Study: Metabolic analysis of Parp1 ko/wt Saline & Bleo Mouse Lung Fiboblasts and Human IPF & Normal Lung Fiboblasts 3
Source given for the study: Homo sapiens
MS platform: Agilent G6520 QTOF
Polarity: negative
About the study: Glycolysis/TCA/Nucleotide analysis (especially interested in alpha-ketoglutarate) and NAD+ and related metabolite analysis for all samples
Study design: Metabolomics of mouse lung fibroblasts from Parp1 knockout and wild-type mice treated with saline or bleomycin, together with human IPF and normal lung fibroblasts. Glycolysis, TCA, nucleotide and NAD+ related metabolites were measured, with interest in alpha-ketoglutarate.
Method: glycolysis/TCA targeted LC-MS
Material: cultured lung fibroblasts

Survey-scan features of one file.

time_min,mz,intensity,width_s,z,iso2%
22.15,214.915,5.8e2,9,-,-
22.18,325.017,8.8e2,47,-,-
22.18,270.881,6.8e2,19,-,-
22.21,288.906,1.4e3,10,-,-
22.21,176.985,8.2e2,6,-,-
22.21,487.280,6.7e2,5,-,-
22.21,197.041,5.8e2,9,-,-
22.23,248.971,1.3e3,21,-,-
22.23,292.894,8.5e2,9,-,-
22.23,256.239,7.9e2,7,-,-
22.23,364.888,6.9e2,24,-,-
22.23,287.910,6.5e2,9,-,-
22.30,248.042,8.1e2,10,-,-
22.30,305.021,7.9e2,7,-,-
22.30,882.023,6.6e2,56,-,-
22.30,129.090,6.3e2,15,-,-
22.31,581.948,6.5e2,11,-,-
22.31,909.057,5.9e2,30,-,-
22.31,331.917,5.9e2,47,-,-
22.35,856.977,6.9e2,72,-,-
22.35,257.819,6.7e2,10,-,-
22.35,487.286,6.6e2,31,-,-
22.36,256.234,1.1e3,28,-,-
22.36,274.051,8.0e2,43,-,-
22.38,193.050,6.6e2,8,-,-
22.40,176.043,9.5e2,16,-,-
22.40,276.930,7.2e2,17,-,-
22.40,92.928,6.0e2,25,-,-
22.41,254.955,5.7e2,21,-,-
22.43,984.001,1.4e3,34,-,-
22.45,94.980,8.5e2,31,-,-
22.45,306.855,7.0e2,24,-,-
22.46,257.923,1.2e3,58,-,-
22.46,270.932,8.6e2,48,-,-
22.46,281.245,6.1e2,15,-,-
22.48,155.946,1.2e3,27,-,-
22.48,176.046,1.0e3,10,-,-
22.48,168.912,8.7e2,36,-,-
22.48,192.902,8.6e2,92,-,-
22.48,255.819,7.4e2,22,-,-
22.48,257.816,6.5e2,38,-,-
22.50,234.921,1.2e3,58,-,-
22.53,246.889,1.3e3,94,-,-
22.53,241.216,7.6e2,44,-,-
22.53,152.938,7.4e2,13,-,-
22.53,176.985,6.0e2,9,-,-
22.55,276.929,6.1e2,8,-,-
22.58,192.957,9.7e2,26,-,-
22.58,1063.022,9.2e2,50,-,-
22.58,856.980,9.0e2,18,-,-
22.58,176.042,8.0e2,8,-,-
22.58,311.907,7.7e2,26,-,-
22.58,1177.238,5.8e2,46,-,-
22.58,581.951,5.6e2,7,-,-
22.60,314.906,9.5e2,16,-,-
22.60,1005.978,7.0e2,10,-,-
22.60,909.044,5.9e2,16,-,-
22.61,332.913,8.4e2,54,-,-
22.63,288.908,1.6e3,67,-,-
22.63,978.977,7.0e2,57,-,-
22.63,270.882,6.0e2,22,-,-
22.65,248.972,1.2e3,25,-,-
22.65,285.098,9.6e2,7,-,-
22.65,982.294,8.2e2,11,-,-
22.65,426.020,5.7e2,18,-,-
22.66,233.924,1.2e3,85,-,-
22.66,292.890,1.0e3,43,-,-
22.66,209.068,6.2e2,12,-,-
22.66,329.925,5.8e2,6,-,-
22.68,157.122,1.2e3,184,-,-
22.68,270.933,9.5e2,23,-,-
22.68,223.022,6.0e2,25,-,-
22.68,311.910,6.0e2,5,-,-
22.70,755.981,1.0e3,83,-,-
22.71,305.020,1.0e3,7,-,-
22.71,299.004,9.1e2,26,-,-
22.73,176.044,7.9e2,24,-,-
22.75,193.054,7.8e2,33,-,-
22.76,310.896,7.6e2,17,-,-
22.76,214.912,5.7e2,13,-,-
22.78,209.933,1.2e3,73,-,-
22.78,156.945,1.1e3,34,-,-
22.78,581.929,1.1e3,9,-,-
22.78,155.948,9.7e2,13,-,-
22.81,156.987,8.2e2,16,-,-
22.83,487.292,5.6e2,8,-,-
22.85,256.236,1.1e3,37,-,-
22.85,194.905,9.3e2,24,-,-
22.85,130.086,5.8e2,29,-,-
22.86,597.891,7.8e2,19,-,-
22.86,560.940,6.6e2,15,-,-
22.90,248.974,8.2e2,6,-,-
22.90,443.019,6.8e2,19,-,-
22.91,314.906,8.6e2,9,-,-
22.93,134.892,9.0e2,21,-,-
22.93,176.982,7.7e2,37,-,-
22.95,152.938,9.7e2,17,-,-
22.95,192.903,6.9e2,11,-,-
22.95,314.902,6.5e2,19,-,-
22.96,305.023,5.7e2,4,-,-
22.98,156.989,9.5e2,32,-,-
22.98,958.241,6.5e2,6,-,-
22.98,709.940,5.7e2,80,-,-
23.00,285.097,1.3e3,19,-,-
23.00,248.971,1.2e3,13,-,-
23.00,310.900,8.0e2,26,-,-
23.03,248.884,6.2e2,12,-,-
23.03,260.917,6.1e2,18,-,-
23.05,270.883,5.8e2,9,-,-
23.06,192.956,1.1e3,13,-,-
23.06,234.924,9.7e2,10,-,-
23.10,119.135,1.2e3,11,-,-
23.13,171.136,6.2e2,20,-,-
23.16,1005.967,8.3e2,94,-,-
23.16,305.021,6.7e2,13,-,-
23.18,281.247,7.6e2,26,-,-
23.20,116.968,8.4e2,11,-,-
23.20,270.935,8.0e2,17,-,-
23.20,310.903,7.0e2,22,-,-
23.20,176.985,6.5e2,11,-,-
23.21,989.016,6.4e2,26,-,-
23.23,330.914,1.6e3,10,-,-
23.23,256.232,1.2e3,7,-,-
23.23,246.887,1.0e3,10,-,-
23.25,249.035,1.5e3,8,-,-
23.25,193.053,9.5e2,32,-,-
23.25,134.895,6.5e2,11,-,-
23.25,130.086,6.1e2,6,-,-
23.25,248.883,5.7e2,12,-,-
23.26,192.901,7.6e2,18,-,-
23.26,276.934,6.2e2,12,-,-
23.26,263.053,5.7e2,10,-,-
23.28,119.135,1.1e3,5,-,-
23.28,259.921,8.3e2,42,-,-
23.33,264.949,9.7e2,16,-,-
23.35,194.902,6.6e2,8,-,-
23.36,313.908,6.3e2,36,-,-
23.38,882.021,6.1e2,58,-,-
23.39,255.820,5.7e2,50,-,-
23.41,116.967,7.4e2,7,-,-
23.43,257.922,9.0e2,18,-,-
23.43,194.943,6.5e2,16,-,-
23.43,299.004,5.8e2,15,-,-
23.45,292.889,1.1e3,36,-,-
23.46,248.969,9.1e2,31,-,-
23.46,338.987,7.9e2,8,-,-
23.46,281.249,5.9e2,25,-,-
23.46,909.051,5.8e2,22,-,-
23.46,173.077,5.6e2,24,-,-
23.50,581.957,7.5e2,65,-,-
23.50,156.990,7.2e2,21,-,-
23.50,505.983,5.8e2,8,-,-
23.51,116.970,8.7e2,14,-,-
23.53,984.002,1.2e3,55,-,-
23.53,176.044,1.0e3,35,-,-
23.53,194.904,7.5e2,23,-,-
23.53,270.933,7.4e2,29,-,-
23.54,257.926,7.8e2,11,-,-
23.54,276.933,7.4e2,7,-,-
23.54,339.031,6.5e2,8,-,-
23.56,156.945,1.2e3,11,-,-
23.56,311.907,7.2e2,53,-,-
23.56,171.136,6.5e2,14,-,-
23.56,248.041,6.0e2,15,-,-
23.56,940.000,5.9e2,19,-,-
23.58,208.069,8.0e2,24,-,-
23.59,256.235,1.1e3,41,-,-
23.59,314.906,7.4e2,12,-,-
23.59,325.015,7.1e2,35,-,-
23.61,134.893,7.8e2,26,-,-
23.63,306.074,1.4e3,73,-,-
23.63,121.031,6.9e2,43,-,-
23.64,968.005,1.1e3,7,-,-
23.64,156.941,1.0e3,5,-,-
23.66,909.055,8.3e2,31,-,-
23.66,241.216,6.9e2,68,-,-
23.66,287.908,6.1e2,10,-,-
23.69,337.899,6.5e2,12,-,-
23.74,306.853,6.7e2,21,-,-
23.74,248.885,5.9e2,30,-,-
23.76,285.101,1.1e3,7,-,-
23.76,487.284,5.8e2,49,-,-
23.76,306.858,5.8e2,8,-,-
23.78,156.944,1.0e3,11,-,-
23.78,882.014,7.8e2,11,-,-
23.78,310.900,7.4e2,41,-,-
23.79,259.919,9.6e2,23,-,-
23.79,332.915,9.4e2,61,-,-
23.79,143.107,6.8e2,46,-,-
23.81,1177.238,7.4e2,35,-,-
23.81,281.245,7.2e2,13,-,-
23.81,1005.980,6.4e2,30,-,-
23.83,230.915,7.0e2,92,-,-
23.83,186.972,7.0e2,73,-,-
23.86,292.890,1.1e3,19,-,-
23.86,396.863,5.7e2,31,-,-
23.86,177.040,5.6e2,30,-,-
23.88,248.973,9.3e2,52,-,-
23.89,116.967,8.5e2,17,-,-
23.89,332.912,8.2e2,5,-,-
